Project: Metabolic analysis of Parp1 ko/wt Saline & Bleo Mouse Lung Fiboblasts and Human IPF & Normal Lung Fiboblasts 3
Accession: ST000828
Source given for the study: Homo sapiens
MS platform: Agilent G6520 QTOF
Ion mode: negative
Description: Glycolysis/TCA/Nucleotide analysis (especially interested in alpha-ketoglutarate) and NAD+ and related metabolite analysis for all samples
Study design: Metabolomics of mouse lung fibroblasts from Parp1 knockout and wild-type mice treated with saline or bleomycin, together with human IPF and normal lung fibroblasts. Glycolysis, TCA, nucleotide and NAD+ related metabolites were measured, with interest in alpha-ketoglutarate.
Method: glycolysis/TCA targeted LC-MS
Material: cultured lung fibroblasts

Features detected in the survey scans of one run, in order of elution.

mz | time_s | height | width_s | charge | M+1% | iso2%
319.024 | 615 | 9.5e2 | 38 | - | - | -
116.972 | 617 | 1.4e3 | 49 | - | - | -
121.032 | 617 | 1.1e3 | 25 | - | - | -
208.071 | 617 | 6.5e2 | 19 | - | - | -
203.098 | 619 | 7.0e2 | 11 | - | - | -
941.001 | 619 | 5.6e2 | 30 | - | - | -
264.109 | 621 | 9.0e2 | 9 | - | - | -
129.090 | 622 | 7.4e2 | 19 | - | - | -
1080.011 | 623 | 6.5e2 | 98 | - | - | -
142.018 | 624 | 5.9e2 | 11 | - | - | -
299.002 | 625 | 1.2e3 | 46 | - | - | -
305.018 | 625 | 1.1e3 | 9 | - | - | -
365.137 | 625 | 8.4e2 | 6 | - | - | -
311.168 | 626 | 9.1e2 | 14 | - | - | -
192.957 | 626 | 6.3e2 | 20 | - | - | -
263.051 | 627 | 1.4e3 | 13 | - | - | -
274.051 | 628 | 1.5e3 | 30 | - | - | -
413.118 | 628 | 5.7e2 | 7 | - | - | -
227.103 | 629 | 1.0e3 | 6 | - | - | -
766.525 | 629 | 7.1e2 | 20 | - | - | -
1034.987 | 629 | 6.1e2 | 39 | - | - | -
345.089 | 630 | 1.1e3 | 11 | - | - | -
174.990 | 630 | 6.8e2 | 25 | - | - | -
328.152 | 631 | 1.4e3 | 15 | - | - | -
339.031 | 631 | 1.3e3 | 14 | - | - | -
299.005 | 631 | 8.3e2 | 12 | - | - | -
417.072 | 631 | 7.7e2 | 26 | - | - | -
171.101 | 632 | 7.7e2 | 28 | - | - | -
223.028 | 632 | 7.6e2 | 10 | - | - | -
709.942 | 632 | 5.7e2 | 39 | - | - | -
264.108 | 633 | 7.7e2 | 5 | - | - | -
327.016 | 633 | 7.4e2 | 16 | - | - | -
258.158 | 633 | 6.6e2 | 11 | - | - | -
388.131 | 633 | 6.4e2 | 30 | - | - | -
195.034 | 634 | 6.4e2 | 10 | - | - | -
161.993 | 634 | 5.8e2 | 13 | - | - | -
251.113 | 635 | 6.2e2 | 13 | - | - | -
794.541 | 635 | 5.8e2 | 29 | - | - | -
183.032 | 636 | 1.4e3 | 22 | - | - | -
210.932 | 636 | 1.1e3 | 15 | - | - | -
235.039 | 636 | 8.1e2 | 12 | - | - | -
329.095 | 636 | 7.8e2 | 15 | - | - | -
364.126 | 636 | 6.8e2 | 17 | - | - | -
242.177 | 636 | 6.1e2 | 8 | - | - | -
766.529 | 636 | 6.0e2 | 37 | - | - | -
154.946 | 637 | 7.4e2 | 10 | - | - | -
158.082 | 637 | 6.8e2 | 10 | - | - | -
423.093 | 637 | 6.6e2 | 20 | - | - | -
1008.005 | 638 | 9.3e2 | 10 | - | - | -
284.269 | 638 | 8.4e2 | 11 | - | - | -
129.093 | 638 | 7.5e2 | 10 | - | - | -
435.082 | 638 | 5.9e2 | 17 | - | - | -
217.116 | 639 | 1.2e3 | 14 | - | - | -
373.205 | 639 | 1.1e3 | 12 | - | - | -
364.908 | 639 | 7.4e2 | 7 | - | - | -
263.051 | 640 | 1.5e3 | 11 | - | - | -
304.094 | 640 | 1.3e3 | 13 | - | - | -
154.174 | 640 | 7.9e2 | 27 | - | - | -
286.933 | 641 | 1.0e3 | 8 | - | - | -
308.086 | 641 | 9.1e2 | 10 | - | - | -
192.031 | 641 | 6.9e2 | 24 | - | - | -
535.168 | 641 | 6.8e2 | 10 | - | - | -
994.027 | 641 | 6.7e2 | 29 | - | - | -
188.091 | 641 | 6.4e2 | 4 | - | - | -
884.003 | 641 | 6.3e2 | 21 | - | - | -
521.152 | 641 | 5.9e2 | 15 | - | - | -
300.033 | 643 | 1.3e3 | 8 | - | - | -
277.071 | 643 | 1.2e3 | 7 | - | - | -
221.145 | 643 | 7.2e2 | 12 | - | - | -
212.019 | 643 | 7.2e2 | 7 | - | - | -
280.977 | 644 | 1.0e3 | 14 | - | - | -
402.969 | 644 | 6.6e2 | 7 | - | - | -
1007.997 | 645 | 8.4e2 | 36 | - | - | -
121.031 | 645 | 7.8e2 | 7 | - | - | -
115.073 | 645 | 7.5e2 | 13 | - | - | -
158.080 | 645 | 6.0e2 | 10 | - | - | -
796.020 | 645 | 5.7e2 | 32 | - | - | -
419.085 | 646 | 8.7e2 | 16 | - | - | -
116.071 | 646 | 5.7e2 | 23 | - | - | -
272.003 | 647 | 1.2e3 | 19 | - | - | -
856.979 | 647 | 1.2e3 | 40 | - | - | -
146.983 | 647 | 1.1e3 | 14 | - | - | -
130.050 | 647 | 1.1e3 | 13 | - | - | -
140.011 | 647 | 1.1e3 | 25 | - | - | -
192.999 | 647 | 1.0e3 | 18 | - | - | -
114.022 | 648 | 1.5e3 | 17 | - | - | -
194.995 | 648 | 5.7e2 | 6 | - | - | -
405.069 | 649 | 1.1e3 | 12 | - | - | -
279.235 | 650 | 6.3e2 | 19 | - | - | -
287.986 | 650 | 6.1e2 | 12 | - | - | -
212.019 | 651 | 9.0e2 | 11 | - | - | -
147.065 | 651 | 6.5e2 | 11 | - | - | -
301.094 | 651 | 5.9e2 | 13 | - | - | -
910.028 | 652 | 1.4e3 | 14 | 1 | 27 | -
311.167 | 654 | 6.6e2 | 35 | - | - | -
132.045 | 654 | 6.4e2 | 11 | - | - | -
204.087 | 655 | 8.9e2 | 15 | - | - | -
129.052 | 655 | 6.7e2 | 12 | - | - | -
399.185 | 657 | 9.8e2 | 9 | - | - | -
116.070 | 657 | 7.5e2 | 20 | - | - | -
195.809 | 657 | 6.9e2 | 31 | - | - | -
263.054 | 658 | 8.7e2 | 12 | - | - | -
253.219 | 659 | 6.6e2 | 9 | - | - | -
176.987 | 660 | 6.4e2 | 6 | - | - | -
522.282 | 661 | 1.5e3 | 12 | 1 | 25 | -
316.061 | 661 | 5.7e2 | 8 | - | - | -
252.086 | 661 | 5.6e2 | 15 | - | - | -
176.046 | 662 | 9.2e2 | 7 | - | - | -
74.024 | 662 | 7.2e2 | 19 | - | - | -
866.005 | 662 | 7.0e2 | 38 | - | - | -
235.179 | 662 | 6.4e2 | 6 | - | - | -
271.090 | 662 | 6.0e2 | 8 | - | - | -
263.050 | 663 | 1.2e3 | 8 | - | - | -
227.201 | 663 | 1.1e3 | 144 | - | - | -
157.084 | 663 | 5.8e2 | 18 | - | - | -
285.099 | 664 | 1.3e3 | 21 | - | - | -
1034.989 | 664 | 6.6e2 | 34 | - | - | -
208.072 | 664 | 6.2e2 | 14 | - | - | -
282.255 | 664 | 5.7e2 | 5 | - | - | -
171.137 | 665 | 1.4e3 | 102 | - | - | -
284.267 | 665 | 1.2e3 | 51 | - | - | -
345.088 | 665 | 7.1e2 | 18 | - | - | -
126.020 | 666 | 9.5e2 | 12 | - | - | -
223.020 | 666 | 7.5e2 | 20 | - | - | -
116.035 | 666 | 7.2e2 | 12 | - | - | -
143.106 | 667 | 1.2e3 | 36 | - | - | -
248.045 | 667 | 9.0e2 | 6 | - | - | -
203.019 | 667 | 6.9e2 | 19 | - | - | -
208.932 | 668 | 9.4e2 | 9 | - | - | -
258.919 | 668 | 7.4e2 | 7 | - | - | -
144.028 | 669 | 8.7e2 | 14 | - | - | -
216.085 | 669 | 7.1e2 | 7 | - | - | -
909.049 | 669 | 5.6e2 | 21 | - | - | -
321.077 | 670 | 7.8e2 | 14 | - | - | -
709.938 | 670 | 6.1e2 | 26 | - | - | -
88.041 | 671 | 1.3e3 | 13 | - | - | -
129.090 | 671 | 8.3e2 | 13 | - | - | -
199.171 | 671 | 6.9e2 | 14 | - | - | -
276.058 | 673 | 7.5e2 | 20 | - | - | -
452.174 | 673 | 7.0e2 | 20 | - | - | -
438.164 | 674 | 1.5e3 | 13 | - | - | -
208.068 | 674 | 6.2e2 | 17 | - | - | -
130.086 | 676 | 1.6e3 | 64 | - | - | -
177.040 | 676 | 6.5e2 | 21 | - | - | -
192.958 | 676 | 5.6e2 | 29 | - | - | -
347.144 | 677 | 1.1e3 | 14 | - | - | -
1080.009 | 677 | 6.4e2 | 43 | - | - | -
257.078 | 678 | 7.0e2 | 20 | - | - | -
187.991 | 679 | 8.5e2 | 20 | - | - | -
193.051 | 681 | 1.2e3 | 11 | - | - | -
176.044 | 681 | 1.0e3 | 5 | - | - | -
171.100 | 681 | 9.4e2 | 33 | - | - | -
279.231 | 681 | 6.2e2 | 8 | - | - | -
279.058 | 682 | 1.3e3 | 12 | - | - | -
253.215 | 682 | 9.2e2 | 75 | - | - | -
152.997 | 682 | 6.7e2 | 16 | - | - | -
197.807 | 683 | 7.5e2 | 54 | - | - | -
301.999 | 683 | 7.2e2 | 12 | - | - | -
176.049 | 685 | 1.1e3 | 10 | - | - | -
217.085 | 685 | 6.2e2 | 8 | - | - | -
984.000 | 686 | 1.3e3 | 36 | - | - | -
299.003 | 686 | 9.2e2 | 30 | - | - | -
940.007 | 686 | 7.4e2 | 8 | - | - | -
269.246 | 686 | 7.3e2 | 30 | - | - | -
426.161 | 687 | 7.9e2 | 24 | - | - | -
127.051 | 687 | 6.9e2 | 8 | - | - | -
208.072 | 687 | 6.1e2 | 14 | - | - | -
136.891 | 688 | 9.5e2 | 93 | - | - | -
127.048 | 688 | 7.2e2 | 16 | - | - | -
345.090 | 688 | 5.9e2 | 15 | - | - | -
1007.989 | 688 | 5.6e2 | 11 | - | - | -
301.054 | 690 | 1.4e3 | 13 | - | - | -
173.055 | 691 | 1.2e3 | 6 | - | - | -
301.058 | 691 | 1.0e3 | 15 | - | - | -
204.088 | 691 | 9.9e2 | 9 | - | - | -
116.068 | 692 | 1.0e3 | 10 | - | - | -
199.805 | 692 | 5.7e2 | 16 | - | - | -
116.034 | 693 | 1.4e3 | 17 | - | - | -
1005.961 | 694 | 8.4e2 | 13 | - | - | -
193.051 | 695 | 1.2e3 | 30 | - | - | -
176.047 | 695 | 8.9e2 | 8 | - | - | -
274.053 | 695 | 7.2e2 | 23 | - | - | -
174.992 | 695 | 6.2e2 | 19 | - | - | -
261.056 | 696 | 1.5e3 | 20 | - | - | -
236.062 | 697 | 1.2e3 | 11 | - | - | -
116.070 | 697 | 8.2e2 | 17 | - | - | -
203.017 | 697 | 7.7e2 | 27 | - | - | -
74.025 | 698 | 1.4e3 | 15 | - | - | -
281.247 | 698 | 1.3e3 | 89 | - | - | -
269.247 | 698 | 7.5e2 | 25 | - | - | -
215.032 | 699 | 9.5e2 | 49 | - | - | -
219.101 | 699 | 7.8e2 | 12 | - | - | -
195.809 | 700 | 6.5e2 | 19 | - | - | -
203.065 | 701 | 1.1e3 | 11 | - | - | -
285.100 | 702 | 1.3e3 | 106 | - | - | -
286.911 | 702 | 8.4e2 | 35 | - | - | -
125.071 | 702 | 6.4e2 | 12 | - | - | -
197.805 | 702 | 6.4e2 | 4 | - | - | -
1005.970 | 703 | 9.3e2 | 332 | - | - | -
136.891 | 703 | 6.9e2 | 11 | - | - | -
